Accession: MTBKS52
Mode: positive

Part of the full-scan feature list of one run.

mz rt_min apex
205.045 2.98 1.6e1
189.055 2.98 1.6e1
461.178 2.98 1.5e1
111.989 2.98 1.4e1
446.225 2.98 1.2e1
146.063 3.01 1.8e1
141.960 3.02 3.9e1
128.954 3.02 3.8e1
130.012 3.03 1.4e1
158.005 3.04 3.1e1
206.041 3.06 3.0e1
116.074 3.08 1.4e1
158.003 3.09 3.7e1
236.141 3.09 6.7e1
111.021 3.09 1.8e1
115.968 3.10 1.2e1
111.023 3.13 2.3e1
450.178 3.14 3.1e1
141.962 3.16 3.4e1
128.953 3.17 3.2e1
166.086 3.19 1.5e1
146.061 3.20 6.2e1
144.086 3.20 1.4e1
165.052 3.22 2.6e1
484.011 3.22 1.9e1
353.068 3.23 5.1e1
249.065 3.23 3.9e1
267.124 3.24 5.2e1
130.968 3.26 4.5e1
111.019 3.26 2.1e1
130.013 3.27 1.5e1
360.204 3.30 2.3e1
277.106 3.31 2.6e1
375.208 3.31 2.2e1
259.107 3.31 1.9e1
394.179 3.31 1.2e1
419.096 3.32 3.8e1
436.117 3.32 2.3e1
757.148 3.34 7.2e1
102.017 3.34 1.3e1
113.968 3.35 5.7e1
111.020 3.36 1.6e1
111.990 3.37 1.3e1
190.049 3.37 3.7e1
186.956 3.37 2.9e1
145.084 3.37 2.2e1
130.012 3.37 1.8e1
141.963 3.38 4.6e1
389.206 3.39 2.0e1
599.114 3.40 7.6e1
556.177 3.41 1.2e1
341.117 3.42 2.3e1
130.970 3.42 4.7e1
147.044 3.42 3.2e1
259.103 3.43 4.3e1
787.163 3.46 7.9e1
115.965 3.47 1.7e1
316.207 3.48 3.5e1
111.023 3.48 2.6e1
583.119 3.49 4.5e1
141.959 3.49 3.2e1
374.208 3.50 2.8e1
186.954 3.52 2.4e1
111.990 3.52 1.3e1
163.096 3.55 6.9e1
334.019 3.55 6.8e1
117.094 3.55 6.5e1
295.113 3.58 5.7e1
147.044 3.58 2.0e1
158.002 3.59 3.5e1
544.000 3.59 1.5e1
603.079 3.60 6.9e1
634.013 3.60 5.1e1
1795.188 3.60 3.8e1
681.020 3.60 3.8e1
597.099 3.61 4.3e1
338.523 3.61 2.0e1
437.159 3.62 3.8e1
130.010 3.62 1.5e1
111.987 3.62 1.2e1
130.159 3.63 3.4e1
727.142 3.65 6.6e1
295.148 3.65 6.4e1
565.098 3.65 1.9e1
130.968 3.66 4.4e1
444.191 3.68 5.4e1
209.148 3.68 3.8e1
173.132 3.68 1.4e1
147.045 3.69 3.7e1
141.962 3.70 3.8e1
437.171 3.72 6.6e1
744.140 3.72 2.2e1
130.011 3.73 1.4e1
113.966 3.75 5.4e1
667.810 3.75 2.2e1
111.020 3.76 2.0e1
263.129 3.76 1.4e1
743.144 3.78 5.7e1
128.952 3.78 3.0e1
451.098 3.78 2.7e1
423.149 3.80 6.3e1
681.015 3.80 4.4e1
614.101 3.80 4.3e1
1216.105 3.80 4.1e1
318.190 3.80 2.0e1
1214.081 3.81 7.6e1
597.112 3.81 5.8e1
680.008 3.81 5.6e1
607.552 3.81 4.2e1
619.063 3.81 3.3e1
338.528 3.81 3.3e1
604.091 3.81 2.6e1
1744.246 3.81 1.5e1
558.199 3.81 1.4e1
339.531 3.82 1.4e1
186.953 3.83 2.4e1
259.097 3.83 1.2e1
141.091 3.84 1.3e1
1185.120 3.85 3.2e1
339.027 3.85 2.4e1
1186.151 3.85 2.0e1
603.085 3.86 7.9e1
608.564 3.86 5.1e1
318.018 3.86 2.4e1
986.206 3.86 1.4e1
597.098 3.86 4.7e1
1217.099 3.86 3.6e1
615.095 3.86 2.5e1
600.066 3.87 5.7e1
1198.093 3.87 4.9e1
302.197 3.87 2.8e1
587.093 3.88 6.8e1
422.129 3.88 5.8e1
618.028 3.89 3.9e1
341.121 3.89 3.6e1
486.234 3.91 4.3e1
472.209 3.91 1.6e1
663.028 3.92 2.6e1
479.133 3.92 2.1e1
1223.203 3.92 7.0e1
1243.173 3.92 4.2e1
434.240 3.92 2.1e1
627.104 3.93 4.9e1
662.031 3.93 1.7e1
644.094 3.94 5.5e1
649.067 3.94 3.3e1
447.057 3.95 3.1e1
787.150 3.97 4.1e1
640.719 3.97 4.0e1
422.141 3.97 6.8e1
727.145 3.97 6.0e1
111.022 3.97 2.4e1
158.001 3.99 3.4e1
186.958 3.99 2.9e1
337.036 4.01 5.3e1
130.971 4.01 5.0e1
442.102 4.01 4.8e1
207.132 4.01 4.1e1
632.248 4.01 2.3e1
263.125 4.02 2.3e1
227.153 4.03 3.7e1
155.068 4.03 2.0e1
128.954 4.03 3.5e1
357.102 4.03 3.5e1
660.750 4.03 3.0e1
416.200 4.04 4.4e1
417.215 4.04 2.5e1
452.198 4.05 5.8e1
664.023 4.05 3.8e1
619.031 4.05 3.2e1
1183.109 4.05 3.1e1
956.052 4.06 6.5e1
597.104 4.06 1.6e1
957.050 4.07 7.4e1
433.076 4.07 5.5e1
701.024 4.08 7.5e1
1070.023 4.08 5.4e1
732.992 4.08 4.1e1
422.043 4.09 3.3e1
130.015 4.09 1.2e1
612.127 4.10 6.7e1
610.217 4.10 5.6e1
329.056 4.12 2.2e1
158.001 4.14 2.4e1
592.065 4.15 7.7e1
618.018 4.15 7.7e1
691.582 4.15 1.3e1
619.032 4.16 5.8e1
664.025 4.16 4.7e1
603.068 4.16 3.6e1
529.087 4.16 2.8e1
667.031 4.16 1.9e1
445.088 4.17 4.8e1
610.229 4.17 4.2e1
588.091 4.17 3.4e1
1746.187 4.17 3.2e1
310.022 4.18 2.2e1
159.105 4.19 4.1e1
612.117 4.19 2.8e1
505.179 4.19 1.8e1
